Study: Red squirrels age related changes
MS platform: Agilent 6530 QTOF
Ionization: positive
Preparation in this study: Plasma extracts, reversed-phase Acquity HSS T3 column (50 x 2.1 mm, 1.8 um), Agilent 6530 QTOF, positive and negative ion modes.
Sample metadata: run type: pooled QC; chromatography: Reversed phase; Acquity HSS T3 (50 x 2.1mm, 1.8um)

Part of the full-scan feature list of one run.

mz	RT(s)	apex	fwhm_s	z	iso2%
297.243	1326	9.5e3	3	1	-
145.954	1326	8.2e3	15	1	17
311.258	1326	7.5e3	3	1	-
398.363	1326	6.8e3	3	-	-
407.335	1326	6.4e3	4	-	-
353.209	1326	4.3e3	3	-	-
344.313	1326	2.7e3	2	-	-
255.230	1326	2.4e3	2	-	-
99.969	1326	7.8e3	15	-	-
451.363	1326	7.8e3	4	1	-
313.271	1326	3.3e3	2	-	-
101.965	1326	2.9e3	16	-	-
287.631	1327	7.6e3	4	-	-
428.770	1327	3.7e3	4	-	-
610.303	1327	3.0e3	3	-	-
436.770	1327	2.8e3	2	-	-
605.286	1327	2.4e3	6	1	-
615.261	1327	2.4e3	7	-	-
549.300	1327	1.2e4	4	2	-
289.633	1327	9.3e3	3	2	-
287.133	1327	4.7e3	3	-	-
559.299	1327	4.3e3	5	2	-
271.659	1327	2.6e3	3	-	-
803.491	1327	2.5e3	2	-	-
808.468	1328	8.7e3	3	2	-
546.796	1328	5.9e3	3	-	-
547.799	1328	4.0e3	5	-	-
807.468	1328	3.8e3	3	-	-
806.466	1328	3.2e3	4	-	-
814.487	1328	3.1e3	5	1	-
531.323	1328	2.4e3	3	-	-
810.977	1328	9.8e3	4	2	-
819.963	1328	4.3e3	4	2	-
822.977	1329	3.4e3	4	2	-
540.809	1329	3.0e3	6	-	-
551.313	1330	1.4e4	5	2	-
560.298	1330	5.4e3	6	2	-
563.313	1330	3.2e3	6	2	-
284.266	1330	2.7e3	8	-	-
813.982	1330	2.6e3	5	1	-
